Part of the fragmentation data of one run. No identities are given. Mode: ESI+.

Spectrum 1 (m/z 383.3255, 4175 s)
very strong, > 50 % at m/z 327.109.
strong, 15–50 % at m/z 239.239,253.234,299.297,353.423,365.428,366.357.
medium, 4–15 % at m/z 159.114,184.174,185.115,211.203,303.237,341.235.
weak, ≤ 4 % at m/z 131.099,141.135,189.175,191.105,201.138,226.114,323.098.

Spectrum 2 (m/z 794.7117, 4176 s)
very strong, > 50 % at m/z 495.499,521.471,523.488,549.544,577.568.
strong, 15–50 % at m/z 777.730.
medium, 4–15 % at m/z 467.555,493.467,551.498,605.603.

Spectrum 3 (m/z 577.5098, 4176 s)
very strong, > 50 % at m/z 95.084,109.100,577.510.
strong, 15–50 % at m/z 97.100,111.115,121.099,123.115,135.115,149.130,265.249.
medium, 4–15 % at m/z 93.069,96.088,107.084,122.103,137.131,151.146,153.125,163.146,165.161,239.233,247.238.
weak, ≤ 4 % at m/z 97.064,98.103,99.079,110.103,111.079,124.118,125.094,125.131,136.118,139.110,150.134,177.161,221.224,237.218,238.221.

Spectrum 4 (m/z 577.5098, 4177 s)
very strong, > 50 % at m/z 265.225.
strong, 15–50 % at m/z 239.224,247.170,313.263,321.240.
medium, 4–15 % at m/z 123.131,135.116,137.086,149.069,151.107,163.175,165.144,221.248,237.177,238.202,266.206,320.235,339.256,340.325,503.529.
weak, ≤ 4 % at m/z 121.119,125.102,177.092,219.202,220.219,263.146,264.214,267.227,293.218,294.311,303.174,311.303,319.351,322.288,341.298,521.498.

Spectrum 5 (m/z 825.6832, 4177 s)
very strong, > 50 % at m/z 543.489,571.520,597.507.
strong, 15–50 % at m/z 545.511,569.530,625.552.
medium, 4–15 % at m/z 521.500,547.544,549.615,575.639,599.571,653.623,766.607.
weak, ≤ 4 % at m/z 515.470,603.547.

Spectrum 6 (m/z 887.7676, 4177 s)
very strong, > 50 % at m/z 184.071,887.756.
medium, 4–15 % at m/z 185.074,631.515,633.533.
weak, ≤ 4 % at m/z 95.084,109.100,124.997,588.490,590.516,746.703.

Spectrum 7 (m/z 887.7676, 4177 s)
very strong, > 50 % at m/z 631.604,633.698,829.380.
strong, 15–50 % at m/z 464.369,547.512,563.879,574.548,576.500,584.618,605.751,617.554,632.331,634.631,646.720,652.564,660.629,661.922,703.788,715.595,732.310,852.991,857.974,868.991,870.795,872.383.
medium, 4–15 % at m/z 627.792,674.485,700.030.

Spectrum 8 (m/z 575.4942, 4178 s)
very strong, > 50 % at m/z 575.495.
strong, 15–50 % at m/z 95.084.
medium, 4–15 % at m/z 97.100,109.100,111.115,121.100,123.115,135.115,137.131,149.130,219.208,237.218,263.233,265.249.
weak, ≤ 4 % at m/z 93.069,99.079,107.084,111.079,113.095,125.094,125.131,133.100,139.110,147.115,151.146,153.125,161.130,163.146,165.161,175.146,177.161,239.234,245.223,247.239,319.258,339.285.

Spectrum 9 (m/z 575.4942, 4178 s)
very strong, > 50 % at m/z 575.498.
strong, 15–50 % at m/z 237.161,265.207,319.226,339.268.
medium, 4–15 % at m/z 135.015,149.121,219.141,239.170,245.201,247.181,263.172,293.238,311.243,313.247,321.245,501.488.
weak, ≤ 4 % at m/z 121.055,123.108,137.154,151.143,161.088,163.175,165.177,175.129,177.184,179.144,189.156,221.256,291.256,301.279,335.327,347.408,483.564,519.580,557.547.

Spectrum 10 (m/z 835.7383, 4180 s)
very strong, > 50 % at m/z 537.609.
strong, 15–50 % at m/z 313.278,499.528,507.672,523.705,526.330,540.661,551.666,561.880,719.633,771.735,817.647,819.080.
medium, 4–15 % at m/z 229.150,495.483,525.650,550.747,667.638.

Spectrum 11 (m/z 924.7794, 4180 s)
very strong, > 50 % at m/z 184.071.
strong, 15–50 % at m/z 95.084,121.100.
medium, 4–15 % at m/z 91.053,93.069,96.088,97.100,105.068,107.084,109.100,117.068,119.084,123.115,131.084,133.099,135.115,136.118,145.099,147.115,149.130,161.130,203.176,339.285,340.287,575.490,576.498,577.504,601.511,602.513,603.518,624.497,625.504,626.513,627.518,651.518.
weak, ≤ 4 % at m/z 137.130.

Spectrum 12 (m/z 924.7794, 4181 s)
very strong, > 50 % at m/z 907.795.
strong, 15–50 % at m/z 602.619,603.569.
medium, 4–15 % at m/z 575.415,576.566,577.639,601.592,624.596,625.576,626.547,627.594,651.613,652.620,653.638,889.867.
weak, ≤ 4 % at m/z 578.620,579.693,604.600,605.635,623.603,650.652,906.112.

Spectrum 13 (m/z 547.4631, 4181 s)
very strong, > 50 % at m/z 95.084,109.100,547.464.
strong, 15–50 % at m/z 93.069,97.100,107.084,111.115,121.100,123.115,135.115,137.131,149.130,263.233.
medium, 4–15 % at m/z 91.053,99.079,105.069,111.079,119.084,125.094,133.099,139.110,147.115,151.146,161.130,163.146,175.146,191.176,211.202,219.207,237.218,245.223,305.134.
weak, ≤ 4 % at m/z 97.064,153.125,209.187,265.249.

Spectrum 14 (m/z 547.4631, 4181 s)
very strong, > 50 % at m/z 263.192,319.255.
strong, 15–50 % at m/z 135.066,149.135,211.172,219.167,237.213,245.202,265.227,285.215,311.227,473.474.
medium, 4–15 % at m/z 121.055,123.122,137.047,147.067,161.166,163.120,175.101,177.094,189.115,191.117,209.123,249.130,283.277,293.306,301.315,313.263,335.307,339.276,455.422.
weak, ≤ 4 % at m/z 193.174,235.146,321.343,491.470,529.576.

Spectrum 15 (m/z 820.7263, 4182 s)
very strong, > 50 % at m/z 521.448,523.464,547.464,549.479,575.495.
strong, 15–50 % at m/z 95.084,97.100,109.100,123.115,135.115,211.202,603.526.
medium, 4–15 % at m/z 111.116,121.100,137.130,149.131,151.146,191.174,219.207,237.218,239.233,245.225,247.238,263.233,265.249,285.240,313.267,493.422,577.513,631.557.
weak, ≤ 4 % at m/z 93.069,107.084,165.160,414.116,519.431,810.253.

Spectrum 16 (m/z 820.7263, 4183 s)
very strong, > 50 % at m/z 521.521,523.527,547.493,549.508,575.541.
strong, 15–50 % at m/z 577.543,603.566,803.803.
medium, 4–15 % at m/z 495.456,519.534,550.174,631.716.
weak, ≤ 4 % at m/z 263.216,313.344,493.438,548.147,551.636,785.782.

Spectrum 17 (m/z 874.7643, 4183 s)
very strong, > 50 % at m/z 184.071.
strong, 15–50 % at m/z 185.074,574.483,575.487,577.504,603.518.
medium, 4–15 % at m/z 95.084,109.100,121.099,135.115,186.075,573.477,576.499,601.510,602.513.
weak, ≤ 4 % at m/z 93.069,96.087,97.100,107.084,123.115,124.998,137.131,149.130,237.218,238.220,263.235,264.237,265.247,266.253.

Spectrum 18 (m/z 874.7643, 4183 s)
very strong, > 50 % at m/z 575.565,603.570,857.794.
strong, 15–50 % at m/z 574.567,576.575,577.585,601.591,602.599.
medium, 4–15 % at m/z 573.602,604.584,605.641,839.797,856.801.
weak, ≤ 4 % at m/z 184.073,549.538,550.563,629.657.

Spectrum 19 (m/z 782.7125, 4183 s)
very strong, > 50 % at m/z 184.070,509.449,537.479.
strong, 15–50 % at m/z 95.084,109.100,146.980,495.433,523.464.
medium, 4–15 % at m/z 97.100,106.878,111.115,123.115,137.131,151.145,207.987,211.203,239.234,252.899,405.391,431.323,551.494,565.512,572.251,573.889,577.510,599.485,680.337,738.140.
weak, ≤ 4 % at m/z 132.901,235.239,495.668.

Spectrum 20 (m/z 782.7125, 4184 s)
very strong, > 50 % at m/z 509.557,523.512,537.654.
strong, 15–50 % at m/z 495.474,551.482,565.526,723.555.
medium, 4–15 % at m/z 184.084,764.789.
weak, ≤ 4 % at m/z 481.462,515.433,526.831,552.187,722.643,753.647,765.774,769.288.

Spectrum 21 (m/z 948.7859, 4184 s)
very strong, > 50 % at m/z 931.818.
strong, 15–50 % at m/z 601.599,649.584,651.587.
medium, 4–15 % at m/z 599.616,603.723,913.854.
weak, ≤ 4 % at m/z 313.311,339.329,369.294,602.766,625.701,627.656,653.606,677.580.

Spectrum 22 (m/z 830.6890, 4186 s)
very strong, > 50 % at m/z 184.032.
strong, 15–50 % at m/z 573.621,574.516,602.664.
medium, 4–15 % at m/z 575.644,576.431,601.617,812.745.
weak, ≤ 4 % at m/z 185.092,500.500,510.445,528.545,545.717,546.478,566.440,592.606,629.574,630.538,732.817.

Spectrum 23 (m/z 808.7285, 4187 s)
very strong, > 50 % at m/z 509.535,535.482,549.557,563.534.
strong, 15–50 % at m/z 521.454,537.581,577.551,791.694.
medium, 4–15 % at m/z 523.592,591.526.
weak, ≤ 4 % at m/z 481.552,495.488,749.679.

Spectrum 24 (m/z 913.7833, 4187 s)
very strong, > 50 % at m/z 184.070,913.775.
medium, 4–15 % at m/z 95.084,109.099,124.997,185.075,468.367,563.491,741.325.
weak, ≤ 4 % at m/z 94.997,110.029,210.920,229.047,274.755,280.942,350.717,384.776,423.915,591.212,666.682,736.690,830.755.

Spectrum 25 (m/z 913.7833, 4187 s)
very strong, > 50 % at m/z 657.648.
strong, 15–50 % at m/z 603.906,631.681,633.677,634.644,656.931,659.752,671.668,895.195,895.866.
medium, 4–15 % at m/z 221.127,557.601,581.691,585.489,628.428,644.550,645.561,672.523,673.615,683.686,704.860,771.997,814.130,870.121,873.012,883.303,897.301.

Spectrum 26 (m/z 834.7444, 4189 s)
very strong, > 50 % at m/z 184.070,535.464,563.494.
strong, 15–50 % at m/z 95.084,109.100,185.074,186.075,265.249,575.495,603.526.
medium, 4–15 % at m/z 97.100,111.115,121.100,123.115,135.115,137.130,149.131,237.218,247.239,537.480,547.462,549.479,561.480,589.507.
weak, ≤ 4 % at m/z 107.084,125.131,151.146,165.162,187.078,219.207,339.286,521.449.

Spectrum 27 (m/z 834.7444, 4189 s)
very strong, > 50 % at m/z 601.418,748.696,771.560,792.305,817.794.
strong, 15–50 % at m/z 320.384,369.013,505.480,547.223,552.608,580.252,690.576,775.794.

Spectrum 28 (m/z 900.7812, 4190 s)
very strong, > 50 % at m/z 883.832.
strong, 15–50 % at m/z 600.592,601.584,602.582,603.573.
medium, 4–15 % at m/z 599.550,865.856,882.973.
weak, ≤ 4 % at m/z 576.585,577.584,604.595,605.628,629.655,645.654.

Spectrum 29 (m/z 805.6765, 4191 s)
very strong, > 50 % at m/z 184.012,805.666.
strong, 15–50 % at m/z 185.059.
medium, 4–15 % at m/z 185.942,523.625,548.610,549.613,605.685,787.795.
weak, ≤ 4 % at m/z 327.231,502.527,521.538,551.638,553.387,562.586,576.572,577.679,633.573,637.676,681.658,788.929.

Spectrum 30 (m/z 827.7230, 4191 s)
very strong, > 50 % at m/z 575.496.
strong, 15–50 % at m/z 545.613,571.754,573.577,600.580,768.737.
medium, 4–15 % at m/z 184.055,524.544,538.499,543.541,544.701,547.543,549.513,569.527,570.437,572.660,577.706,587.621,598.628,599.657,601.487,638.407,749.837,809.786.
weak, ≤ 4 % at m/z 323.258,371.411,487.521,565.761,588.667,597.418,767.768,799.535,823.394.

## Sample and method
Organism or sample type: Homo sapiens
MS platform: LTQ Orbitrap Velos
Sample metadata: extract: MPLEx chloroform/methanol, organic phase (lipids); material: cultured lung cells, lipid extract; time: 24 h; strain: Calu-3; method: lipidomics LC-MS/MS, positive mode, C18 column, LTQ Orbitrap Velos; treatment: pandemic H1N1 influenza virus (Cal04)
Project: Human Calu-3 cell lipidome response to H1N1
